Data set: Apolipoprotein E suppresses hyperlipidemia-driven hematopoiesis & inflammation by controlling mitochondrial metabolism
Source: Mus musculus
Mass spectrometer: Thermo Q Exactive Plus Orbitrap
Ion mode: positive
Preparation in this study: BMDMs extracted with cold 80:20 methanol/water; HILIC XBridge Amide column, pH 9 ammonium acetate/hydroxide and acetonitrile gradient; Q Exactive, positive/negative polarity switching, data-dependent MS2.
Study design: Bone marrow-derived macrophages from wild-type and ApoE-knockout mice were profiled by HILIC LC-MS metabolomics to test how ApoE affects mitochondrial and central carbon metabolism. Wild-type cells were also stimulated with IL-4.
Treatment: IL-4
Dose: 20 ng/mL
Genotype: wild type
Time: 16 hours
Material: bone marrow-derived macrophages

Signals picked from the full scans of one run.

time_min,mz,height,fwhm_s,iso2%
0.11,183.162,6.8e5,7,-
0.11,210.181,2.9e5,7,-
0.11,185.159,1.8e5,7,-
0.11,171.185,1.0e5,15,-
0.14,185.165,5.1e5,14,-
0.14,74.099,2.4e5,7,-
0.14,211.200,1.0e5,15,-
0.16,238.228,1.1e6,14,-
0.19,114.066,9.7e5,11,-
0.28,274.106,6.2e4,80,-
0.40,101.071,1.2e6,24,-
0.43,114.066,9.8e5,21,-
0.68,101.071,1.1e6,19,-
0.89,114.066,9.2e5,19,-
0.97,136.940,1.4e6,45,-
0.97,114.066,9.5e5,28,-
1.26,123.055,6.8e5,164,-
1.61,114.066,8.7e5,19,-
1.64,101.071,1.1e6,19,-
1.78,114.066,9.0e5,10,-
1.81,246.784,5.7e4,144,-
1.84,101.071,1.0e6,10,-
1.87,170.854,5.9e4,138,-
1.89,245.115,6.5e4,152,-
1.92,114.066,9.0e5,26,-
1.92,74.096,7.3e5,30,-
2.01,79.029,6.5e5,129,-
2.04,274.274,1.0e5,14,-
2.13,210.053,1.4e5,119,-
2.13,194.079,8.1e4,111,-
2.16,229.141,6.9e4,150,-
2.21,246.243,5.5e4,9,-
2.27,331.061,1.5e5,16,-
2.27,314.342,9.6e4,7,-
2.27,282.980,8.2e4,95,-
2.27,315.087,6.1e4,29,-
2.27,251.032,5.8e4,38,-
2.30,220.941,6.3e4,157,-
2.33,202.969,4.9e5,152,-
2.33,218.943,4.7e5,150,-
2.33,186.995,3.0e5,152,-
2.33,230.248,1.0e5,7,-
2.33,300.946,8.7e4,104,-
2.33,284.972,8.1e4,149,-
2.33,432.280,6.6e4,10,-
2.33,497.235,5.8e4,7,-
2.36,409.183,1.2e5,10,-
2.36,453.209,9.2e4,14,-
2.36,349.183,7.4e4,14,-
2.36,133.076,6.6e4,42,-
2.36,393.209,6.1e4,9,-
2.39,365.157,1.3e5,12,-
2.39,321.131,1.2e5,14,-
2.39,344.227,9.0e4,12,-
2.39,388.254,6.8e4,12,-
2.39,129.139,6.0e4,28,-
2.41,222.055,1.3e6,45,-
2.41,206.077,1.2e6,40,-
2.41,146.165,1.0e6,16,-
2.41,146.019,5.1e5,157,-
2.41,281.090,3.9e5,116,8
2.41,241.049,3.6e5,35,-
2.41,246.206,3.0e5,24,-
2.41,224.088,2.6e5,31,15
2.41,261.131,2.4e5,16,-
2.41,262.978,2.4e5,33,26
2.41,278.955,2.0e5,35,-
2.41,247.004,1.7e5,33,-
2.41,305.157,1.7e5,14,-
2.41,323.040,1.3e5,21,-
2.41,307.062,1.0e5,19,-
2.41,300.201,9.7e4,19,-
2.41,256.175,9.4e4,17,-
2.41,294.929,8.9e4,35,-
2.41,344.981,7.3e4,31,-
2.41,360.957,7.0e4,38,-
2.41,223.009,5.4e4,33,-
2.41,364.016,5.4e4,21,-
2.44,277.105,1.5e5,19,-
2.44,196.952,1.3e5,29,-
2.44,240.065,7.6e4,36,-
2.44,153.063,6.6e4,80,-
2.47,101.071,1.1e6,38,-
2.47,233.078,1.1e5,28,-
2.47,180.978,7.6e4,33,-
2.47,294.173,5.6e4,156,-
2.50,118.086,1.3e6,98,-
2.50,217.105,3.4e5,23,-
2.50,239.977,6.5e4,111,-
2.53,121.974,7.0e4,92,-
2.68,101.071,1.0e6,21,-
2.68,114.066,9.1e5,91,-
2.79,475.297,6.9e4,9,-
2.82,492.323,4.6e5,10,-
2.85,871.178,1.1e5,8,79
2.85,891.277,9.3e4,7,-
2.85,893.275,6.3e4,7,-
2.88,721.506,1.3e6,8,11
2.88,850.249,3.7e5,8,-
2.88,891.353,2.5e5,10,-
